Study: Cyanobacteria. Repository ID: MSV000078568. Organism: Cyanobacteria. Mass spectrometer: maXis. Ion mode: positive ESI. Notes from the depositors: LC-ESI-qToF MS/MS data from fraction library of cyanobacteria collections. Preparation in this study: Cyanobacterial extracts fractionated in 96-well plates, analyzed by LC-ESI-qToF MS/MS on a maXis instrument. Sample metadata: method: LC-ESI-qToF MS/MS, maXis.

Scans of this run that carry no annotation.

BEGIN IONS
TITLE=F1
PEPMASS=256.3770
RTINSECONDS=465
186.998 999
211.065 968
141.096 876
253.243 815
203.096 769
165.167 707
169.095 676
254.251 646
237.179 630
137.095 615
128.956 600
254.194 554
207.172 538
235.100 538
END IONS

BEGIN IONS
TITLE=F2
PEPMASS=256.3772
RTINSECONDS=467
109.106 999
231.023 920
186.922 888
205.154 841
219.207 809
161.128 793
240.272 730
135.052 714
201.924 714
202.991 714
234.938 698
212.162 682
84.891 650
188.981 635
100.992 619
186.183 587
227.228 587
113.057 571
142.017 555
165.029 555
173.127 555
189.170 555
END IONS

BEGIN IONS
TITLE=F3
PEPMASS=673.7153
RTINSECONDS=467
671.506 999
417.174 707
497.309 690
166.004 528
498.316 520
97.101 430
645.872 430
223.170 414
316.290 414
111.045 406
403.352 406
275.094 398
323.129 390
513.402 390
446.203 382
476.224 382
164.916 374
418.172 365
423.199 365
510.354 365
649.483 365
157.095 357
END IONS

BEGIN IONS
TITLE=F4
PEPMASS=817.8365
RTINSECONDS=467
497.307 999
345.168 886
313.275 874
815.429 817
637.867 715
617.456 681
613.085 647
227.063 624
279.245 613
297.167 590
310.292 579
747.377 579
559.215 568
302.093 533
583.433 533
299.198 511
313.307 511
383.201 511
578.306 511
259.138 500
326.755 500
180.086 488
END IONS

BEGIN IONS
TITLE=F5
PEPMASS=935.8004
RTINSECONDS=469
155.066 999
933.897 943
932.870 877
556.175 744
931.657 632
933.392 610
848.607 599
885.406 588
346.108 577
729.274 577
841.856 577
889.722 577
681.398 566
347.167 555
932.447 555
722.836 544
454.171 533
622.740 533
683.171 533
921.584 533
932.380 533
471.191 521
END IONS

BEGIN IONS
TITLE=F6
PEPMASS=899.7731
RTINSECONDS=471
896.852 999
897.370 914
571.222 756
539.199 707
770.355 670
541.149 646
291.028 633
587.221 621
588.215 609
145.102 573
220.934 573
307.055 573
726.371 573
853.803 573
761.286 561
607.442 548
858.863 548
155.074 536
285.132 536
711.290 524
721.291 524
760.808 524
END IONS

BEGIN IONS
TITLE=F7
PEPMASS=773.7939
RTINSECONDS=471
771.503 999
363.077 945
611.323 945
230.108 927
576.470 910
313.268 892
571.402 892
165.092 874
759.305 874
239.240 856
398.253 856
429.049 838
185.125 821
179.105 803
201.116 803
259.115 803
295.116 803
149.057 767
365.139 767
670.833 767
600.069 749
159.081 731
END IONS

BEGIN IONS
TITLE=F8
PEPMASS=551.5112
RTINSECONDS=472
549.373 999
533.250 455
471.363 392
463.208 276
461.233 209
534.260 204
493.216 201
460.222 194
477.259 194
393.202 181
523.280 170
264.267 160
435.214 160
524.272 160
388.199 150
550.007 147
225.145 145
141.025 139
336.714 139
407.190 139
284.842 134
464.221 134
END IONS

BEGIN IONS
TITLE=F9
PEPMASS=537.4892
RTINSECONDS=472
509.254 999
481.259 450
421.205 364
510.254 341
437.236 306
407.191 278
482.262 232
449.192 175
535.233 175
436.215 172
450.192 172
483.052 155
235.127 149
524.781 149
535.347 143
240.003 140
422.202 140
481.392 137
144.082 135
199.092 135
410.241 135
421.156 135
END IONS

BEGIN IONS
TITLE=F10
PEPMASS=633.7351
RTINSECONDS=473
313.275 999
631.366 917
631.575 903
613.487 807
425.077 725
366.882 671
394.236 671
450.348 671
459.439 671
352.698 657
509.262 657
355.214 616
229.236 602
370.251 602
435.237 602
504.304 602
286.147 588
303.079 588
356.231 575
475.429 575
569.310 575
323.118 561
END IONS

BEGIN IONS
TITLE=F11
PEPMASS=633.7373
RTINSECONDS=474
614.490 999
613.485 954
430.910 863
313.271 704
156.034 681
332.209 670
599.406 613
403.243 602
342.232 579
363.930 579
570.285 568
158.972 545
226.979 545
631.473 545
272.835 534
631.711 534
469.334 522
630.446 522
135.089 511
358.730 511
399.787 511
517.441 511
END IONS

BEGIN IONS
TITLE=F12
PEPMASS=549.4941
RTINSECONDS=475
521.251 999
471.363 974
433.203 835
379.393 827
465.215 819
494.262 761
485.254 721
531.449 704
522.254 680
530.449 581
447.210 524
364.147 508
449.230 508
277.940 500
172.183 467
133.101 458
498.499 434
547.861 434
254.143 426
72.011 417
421.240 417
459.205 417
END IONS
